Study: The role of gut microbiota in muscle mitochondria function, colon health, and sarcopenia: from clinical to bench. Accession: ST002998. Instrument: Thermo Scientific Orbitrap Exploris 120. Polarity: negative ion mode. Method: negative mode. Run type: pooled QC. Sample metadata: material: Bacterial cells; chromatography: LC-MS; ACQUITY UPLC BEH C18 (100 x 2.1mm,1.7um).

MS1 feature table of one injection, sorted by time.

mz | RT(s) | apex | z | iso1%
517.3 | 103 | 1.7e5 | - | -
164.1 | 104 | 1.9e6 | - | -
172.0 | 104 | 1.6e6 | - | -
154.0 | 104 | 1.1e6 | - | -
380.2 | 104 | 9.1e5 | - | -
178.0 | 104 | 8.1e5 | - | -
396.2 | 104 | 7.3e5 | - | -
315.1 | 104 | 3.5e5 | - | -
407.2 | 104 | 3.4e5 | 1 | 44
377.1 | 104 | 3.4e5 | - | -
602.4 | 104 | 3.3e5 | - | -
497.2 | 104 | 2.9e5 | - | -
476.3 | 104 | 2.2e5 | - | -
97.0 | 104 | 2.1e5 | - | -
446.2 | 104 | 2.0e5 | - | -
431.1 | 104 | 1.9e5 | - | -
120.0 | 104 | 1.8e5 | - | -
439.1 | 104 | 1.6e5 | - | -
418.2 | 104 | 1.4e5 | - | -
576.4 | 104 | 1.4e5 | - | -
500.3 | 104 | 1.2e5 | - | -
360.2 | 104 | 2.2e6 | - | -
305.1 | 104 | 1.7e6 | - | -
293.1 | 104 | 8.2e5 | - | -
262.1 | 104 | 6.4e5 | - | -
307.1 | 104 | 4.4e5 | - | -
208.1 | 104 | 4.4e5 | - | -
153.1 | 104 | 3.8e5 | - | -
395.1 | 104 | 3.6e5 | - | -
281.2 | 104 | 2.1e5 | - | -
412.2 | 104 | 1.9e5 | - | -
585.2 | 104 | 1.9e5 | - | -
297.2 | 104 | 1.8e5 | - | -
580.3 | 104 | 1.6e5 | - | -
502.2 | 104 | 1.4e5 | - | -
199.1 | 105 | 1.9e6 | - | -
162.0 | 105 | 1.2e6 | - | -
224.0 | 105 | 7.6e5 | - | -
346.1 | 105 | 6.7e5 | - | -
283.3 | 105 | 4.6e5 | - | -
477.3 | 105 | 4.3e5 | - | -
209.0 | 105 | 2.9e5 | - | -
435.2 | 105 | 2.2e5 | - | -
406.2 | 105 | 1.6e5 | - | -
246.1 | 106 | 1.2e6 | - | -
348.2 | 106 | 8.4e5 | 1 | 24
254.1 | 106 | 7.9e5 | - | -
355.9 | 106 | 7.2e5 | - | -
415.2 | 106 | 6.7e5 | 1 | 15
467.2 | 106 | 3.7e5 | - | -
337.9 | 106 | 3.7e5 | - | -
487.2 | 106 | 2.3e5 | - | -
207.1 | 106 | 1.5e6 | - | -
472.2 | 106 | 1.3e6 | 1 | 22
163.0 | 106 | 8.3e5 | - | -
239.0 | 106 | 6.9e5 | - | -
255.2 | 106 | 6.6e5 | 1 | 24
452.2 | 106 | 6.5e5 | - | -
419.2 | 106 | 3.1e5 | - | -
549.3 | 106 | 2.4e5 | - | -
530.1 | 106 | 2.0e5 | - | -
394.1 | 106 | 1.9e5 | - | -
358.0 | 106 | 1.7e5 | - | -
456.2 | 106 | 1.5e5 | - | -
250.1 | 107 | 2.3e6 | 1 | 29
144.0 | 107 | 2.2e6 | 1 | 18
100.0 | 107 | 2.0e6 | - | -
222.1 | 107 | 1.2e6 | - | -
85.0 | 107 | 9.9e5 | - | -
218.1 | 107 | 9.7e5 | - | -
175.0 | 107 | 6.1e5 | - | -
195.1 | 107 | 5.6e5 | - | -
361.1 | 107 | 5.3e5 | - | -
72.0 | 107 | 1.7e5 | - | -
127.0 | 107 | 1.4e5 | - | -
211.1 | 107 | 1.4e5 | - | -
458.1 | 108 | 2.0e6 | 1 | 22
190.0 | 108 | 8.4e5 | - | -
554.3 | 108 | 7.5e5 | - | -
167.0 | 108 | 6.9e5 | - | -
227.0 | 108 | 6.8e5 | - | -
301.1 | 108 | 6.3e5 | - | -
534.3 | 108 | 6.2e5 | - | -
420.2 | 108 | 5.8e5 | - | -
384.2 | 108 | 3.2e5 | - | -
268.1 | 108 | 2.4e5 | - | -
74.0 | 108 | 2.0e5 | - | -
470.2 | 108 | 1.6e5 | - | -
204.0 | 108 | 1.5e5 | - | -
563.2 | 108 | 1.5e5 | - | -
569.3 | 108 | 1.2e5 | - | -
259.1 | 108 | 2.2e6 | - | -
187.1 | 108 | 2.1e6 | - | -
275.1 | 108 | 9.9e5 | - | -
321.1 | 108 | 6.6e5 | - | -
449.2 | 108 | 4.8e5 | 1 | 33
507.3 | 108 | 3.3e5 | - | -
389.1 | 108 | 3.1e5 | - | -
615.2 | 108 | 2.7e5 | - | -
345.1 | 108 | 2.4e5 | - | -
607.3 | 108 | 8.8e4 | - | -
247.0 | 109 | 1.3e6 | - | -
443.2 | 109 | 1.2e6 | 1 | 19
210.1 | 109 | 7.7e5 | - | -
279.1 | 109 | 6.7e5 | - | -
552.3 | 109 | 4.5e5 | - | -
441.3 | 109 | 4.4e5 | - | -
325.2 | 109 | 4.3e5 | - | -
483.2 | 109 | 4.1e5 | - | -
505.3 | 109 | 3.7e5 | - | -
545.2 | 109 | 3.3e5 | - | -
501.3 | 109 | 2.6e5 | - | -
457.2 | 109 | 2.4e5 | - | -
402.3 | 109 | 2.4e5 | - | -
478.2 | 109 | 2.1e5 | - | -
430.2 | 109 | 1.9e5 | - | -
481.2 | 109 | 1.4e5 | - | -
447.2 | 109 | 1.3e5 | - | -
151.1 | 109 | 9.8e4 | - | -
317.1 | 110 | 2.5e6 | 1 | 11
338.1 | 110 | 1.9e6 | - | -
367.1 | 110 | 1.7e6 | 1 | 15
474.1 | 110 | 9.1e5 | 1 | 19
319.1 | 110 | 8.0e5 | - | -
385.1 | 110 | 7.9e5 | - | -
281.1 | 110 | 7.3e5 | - | -
280.1 | 110 | 7.2e5 | - | -
108.0 | 110 | 6.7e5 | - | -
454.2 | 110 | 5.5e5 | - | -
138.1 | 110 | 5.5e5 | - | -
543.2 | 110 | 5.4e5 | 1 | 34
366.1 | 110 | 4.7e5 | - | -
525.3 | 110 | 4.6e5 | - | -
407.1 | 110 | 4.3e5 | - | -
469.1 | 110 | 4.1e5 | - | -
523.3 | 110 | 4.0e5 | - | -
476.2 | 110 | 3.9e5 | - | -
282.1 | 110 | 3.8e5 | - | -
297.1 | 110 | 2.7e5 | - | -
578.3 | 110 | 2.5e5 | - | -
453.2 | 110 | 2.0e5 | - | -
560.3 | 110 | 1.4e5 | - | -
441.2 | 110 | 1.9e6 | 1 | 27
117.0 | 110 | 1.7e6 | - | -
143.0 | 110 | 7.4e5 | - | -
73.0 | 110 | 5.4e5 | - | -
467.3 | 110 | 4.2e5 | - | -
252.0 | 110 | 3.5e5 | - | -
83.0 | 110 | 3.4e5 | - | -
561.3 | 110 | 3.3e5 | - | -
482.2 | 110 | 2.0e5 | - | -
344.1 | 110 | 9.9e4 | - | -
131.0 | 111 | 1.8e6 | - | -
225.1 | 111 | 5.6e5 | - | -
149.0 | 111 | 5.4e5 | - | -
156.0 | 111 | 3.4e5 | - | -
308.1 | 111 | 2.3e5 | - | -
493.2 | 111 | 1.3e5 | - | -
171.1 | 111 | 1.3e5 | - | -
335.1 | 112 | 2.4e6 | 1 | 16
363.1 | 112 | 1.5e6 | 1 | 40
581.2 | 112 | 1.3e6 | 1 | 27
155.0 | 112 | 1.2e6 | - | -
496.2 | 112 | 9.7e5 | 1 | 20
337.1 | 112 | 8.5e5 | - | -
292.1 | 112 | 4.1e5 | - | -
405.2 | 112 | 3.1e5 | - | -
473.3 | 112 | 2.4e5 | - | -
650.3 | 112 | 2.1e5 | - | -
603.2 | 112 | 1.9e5 | - | -
546.2 | 112 | 1.5e5 | - | -
598.3 | 112 | 1.2e5 | - | -
71.0 | 112 | 2.5e6 | - | -
278.1 | 112 | 2.1e6 | - | -
372.1 | 112 | 1.6e6 | 1 | 16
426.2 | 112 | 1.3e6 | 1 | 23
119.0 | 112 | 1.2e6 | - | -
334.1 | 112 | 1.1e6 | - | -
411.1 | 112 | 6.5e5 | - | -
205.1 | 112 | 5.1e5 | - | -
485.2 | 112 | 4.1e5 | - | -
375.2 | 112 | 4.0e5 | - | -
669.4 | 112 | 3.4e5 | 1 | 52
139.1 | 112 | 3.3e5 | - | -
451.2 | 112 | 3.2e5 | - | -
248.1 | 112 | 3.1e5 | - | -
568.3 | 112 | 2.6e5 | - | -
520.2 | 112 | 2.6e5 | - | -
446.1 | 112 | 2.6e5 | - | -
368.1 | 112 | 2.6e5 | - | -
503.3 | 112 | 2.5e5 | - | -
322.1 | 112 | 2.1e5 | - | -
448.2 | 112 | 1.7e5 | - | -
439.2 | 112 | 1.6e5 | - | -
521.3 | 112 | 1.6e5 | - | -
289.1 | 113 | 5.6e5 | - | -
409.2 | 113 | 3.0e5 | - | -
166.1 | 113 | 2.8e5 | - | -
495.2 | 113 | 2.5e5 | - | -
413.2 | 113 | 1.9e5 | - | -
